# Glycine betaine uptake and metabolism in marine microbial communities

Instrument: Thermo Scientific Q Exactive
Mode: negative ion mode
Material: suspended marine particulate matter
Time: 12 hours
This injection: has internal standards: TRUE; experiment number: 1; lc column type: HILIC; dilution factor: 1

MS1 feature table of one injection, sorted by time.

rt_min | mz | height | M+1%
3.40 | 113.0344 | 1.1e5 | -
3.41 | 141.0004 | 9.6e4 | -
3.43 | 188.9387 | 1.5e5 | -
3.43 | 96.9685 | 1.1e5 | -
3.44 | 214.0800 | 2.0e5 | -
3.46 | 61.0268 | 3.0e5 | -
3.47 | 87.0439 | 6.6e5 | -
3.47 | 61.0033 | 3.8e5 | -
3.47 | 137.9394 | 1.5e5 | -
3.49 | 60.8694 | 7.1e5 | -
3.49 | 82.9528 | 4.9e5 | -
3.49 | 84.9499 | 2.1e5 | -
3.50 | 92.0241 | 9.4e5 | -
3.50 | 65.0133 | 7.9e5 | -
3.50 | 105.0445 | 7.0e5 | -
3.50 | 171.0666 | 6.8e5 | -
3.50 | 148.0505 | 6.5e5 | -
3.50 | 136.0505 | 6.3e5 | -
3.50 | 118.0399 | 6.2e5 | -
3.50 | 121.0507 | 6.2e5 | -
3.50 | 163.0616 | 6.1e5 | -
3.50 | 82.0285 | 5.9e5 | -
3.50 | 123.0552 | 5.5e5 | -
3.50 | 131.0352 | 5.3e5 | -
3.50 | 186.0777 | 4.9e5 | -
3.50 | 147.0665 | 4.9e5 | -
3.50 | 110.0347 | 4.6e5 | -
3.50 | 157.0510 | 4.6e5 | -
3.50 | 134.0349 | 4.4e5 | -
3.50 | 173.0822 | 4.1e5 | -
3.50 | 124.0505 | 3.9e5 | -
3.50 | 122.0348 | 3.6e5 | -
3.50 | 138.0661 | 3.5e5 | -
3.50 | 175.0617 | 2.8e5 | -
3.50 | 146.0713 | 2.8e5 | -
3.50 | 213.0887 | 2.7e5 | -
3.50 | 198.0779 | 2.7e5 | -
3.50 | 96.0555 | 2.6e5 | -
3.50 | 161.0824 | 2.4e5 | -
3.50 | 172.0620 | 2.3e5 | -
3.50 | 125.0344 | 2.3e5 | -
3.50 | 134.0713 | 1.6e5 | -
3.50 | 97.0395 | 1.6e5 | -
3.52 | 120.0555 | 7.1e5 | -
3.52 | 130.0399 | 6.7e5 | -
3.52 | 133.0508 | 5.4e5 | -
3.52 | 150.0663 | 3.5e5 | -
3.52 | 162.0664 | 3.2e5 | -
3.52 | 61.0046 | 2.8e5 | -
3.52 | 144.0557 | 2.6e5 | -
3.52 | 221.0814 | 1.9e5 | -
3.52 | 87.0187 | 1.4e5 | -
3.54 | 130.0629 | 2.4e5 | -
3.54 | 154.0864 | 1.7e5 | -
3.54 | 107.0369 | 1.3e5 | -
3.55 | 157.0113 | 1.2e5 | -
3.58 | 61.0165 | 9.7e5 | -
3.61 | 188.9386 | 1.1e5 | -
3.61 | 103.0389 | 1.1e5 | -
3.63 | 114.9350 | 6.2e5 | -
3.63 | 100.0028 | 1.2e5 | -
3.64 | 137.0345 | 3.3e5 | -
3.66 | 61.0057 | 2.0e5 | -
3.66 | 186.0061 | 1.8e5 | -
3.69 | 60.9565 | 3.5e5 | -
3.69 | 172.9571 | 1.3e5 | -
3.71 | 222.9697 | 1.0e5 | -
3.72 | 227.2013 | 1.5e5 | -
3.74 | 228.9315 | 1.9e5 | -
3.75 | 61.0272 | 3.1e5 | -
3.75 | 96.0555 | 2.3e5 | -
3.75 | 96.9686 | 1.3e5 | -
3.75 | 108.0554 | 1.3e5 | -
3.77 | 91.0289 | 9.9e5 | -
3.77 | 132.0556 | 9.8e5 | -
3.77 | 82.0398 | 7.2e5 | -
3.77 | 92.0241 | 6.4e5 | -
3.77 | 159.0666 | 4.5e5 | -
3.77 | 111.0551 | 3.6e5 | -
3.77 | 186.0778 | 3.1e5 | -
3.77 | 146.0714 | 2.4e5 | -
3.77 | 175.0617 | 1.8e5 | -
3.78 | 134.0349 | 4.0e5 | -
3.80 | 145.0509 | 8.3e5 | -
3.80 | 120.0555 | 6.4e5 | -
3.80 | 118.0399 | 5.5e5 | -
3.80 | 105.0446 | 5.2e5 | -
3.80 | 121.0507 | 5.1e5 | -
3.80 | 130.0399 | 5.1e5 | -
3.80 | 157.0510 | 4.7e5 | -
3.80 | 68.0129 | 4.7e5 | -
3.80 | 150.0663 | 4.1e5 | -
3.80 | 148.0505 | 3.8e5 | -
3.80 | 147.0665 | 3.8e5 | -
3.80 | 138.0661 | 2.9e5 | -
3.80 | 122.0347 | 2.9e5 | -
3.80 | 173.0822 | 2.2e5 | -
3.80 | 89.0231 | 1.2e5 | -
3.80 | 239.1064 | 1.2e5 | -
3.82 | 61.0358 | 3.4e5 | -
